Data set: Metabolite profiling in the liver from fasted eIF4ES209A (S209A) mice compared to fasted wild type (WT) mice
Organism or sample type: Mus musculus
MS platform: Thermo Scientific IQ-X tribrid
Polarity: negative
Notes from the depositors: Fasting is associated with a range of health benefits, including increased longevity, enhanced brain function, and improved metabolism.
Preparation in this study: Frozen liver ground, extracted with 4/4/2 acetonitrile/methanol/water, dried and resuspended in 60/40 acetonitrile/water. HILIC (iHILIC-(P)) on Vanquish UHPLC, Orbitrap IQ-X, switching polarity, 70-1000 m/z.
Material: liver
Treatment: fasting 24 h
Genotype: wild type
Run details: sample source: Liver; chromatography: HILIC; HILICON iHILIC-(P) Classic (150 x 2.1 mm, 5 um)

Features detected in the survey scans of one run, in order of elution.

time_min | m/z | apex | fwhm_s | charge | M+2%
3.23 | 113.061 | 2.0e4 | 33 | - | -
3.23 | 300.652 | 2.0e4 | 17 | - | -
3.23 | 272.096 | 2.0e4 | 18 | - | -
3.23 | 111.000 | 1.5e4 | 26 | - | -
3.23 | 171.052 | 1.4e4 | 13 | - | -
3.23 | 171.139 | 1.3e4 | 17 | - | -
3.25 | 281.099 | 1.4e5 | 7 | 1 | -
3.25 | 86.025 | 7.4e4 | 13 | - | -
3.25 | 145.051 | 5.9e4 | 15 | - | -
3.25 | 211.048 | 1.7e4 | 15 | - | -
3.28 | 257.078 | 2.2e4 | 12 | - | -
3.30 | 103.028 | 1.8e4 | 12 | - | -
3.33 | 103.049 | 3.7e4 | 7 | - | -
3.33 | 103.050 | 2.8e4 | 15 | - | -
3.35 | 215.073 | 1.6e5 | 11 | 1 | -
3.35 | 224.023 | 1.2e5 | 21 | 1 | 4
3.35 | 190.018 | 1.1e5 | 30 | - | -
3.35 | 85.029 | 5.4e4 | 4 | - | -
3.35 | 130.015 | 4.8e4 | 7 | - | -
3.35 | 214.077 | 4.1e4 | 9 | - | -
3.35 | 243.115 | 4.0e4 | 18 | - | -
3.35 | 103.317 | 3.7e4 | 9 | - | -
3.35 | 429.191 | 3.4e4 | 19 | - | -
3.35 | 102.764 | 3.4e4 | 9 | - | -
3.35 | 240.086 | 1.6e4 | 19 | - | -
3.35 | 212.040 | 1.4e4 | 15 | - | -
3.35 | 318.028 | 1.4e4 | 12 | - | -
3.42 | 196.028 | 8.1e4 | 18 | - | -
3.42 | 437.214 | 3.9e4 | 12 | 1 | -
3.48 | 316.121 | 1.7e4 | 12 | - | -
3.48 | 251.078 | 1.7e4 | 13 | - | -
3.50 | 200.061 | 6.6e4 | 10 | 1 | 29
3.55 | 238.087 | 4.4e4 | 13 | 1 | -
3.57 | 169.062 | 2.6e4 | 21 | - | -
3.60 | 249.063 | 2.1e5 | 12 | 1 | -
3.60 | 190.072 | 1.4e4 | 22 | - | -
3.62 | 196.073 | 3.1e4 | 22 | - | -
3.62 | 187.049 | 1.3e4 | 13 | - | -
3.67 | 87.009 | 1.6e5 | 12 | - | -
3.67 | 255.089 | 8.7e4 | 18 | 1 | -
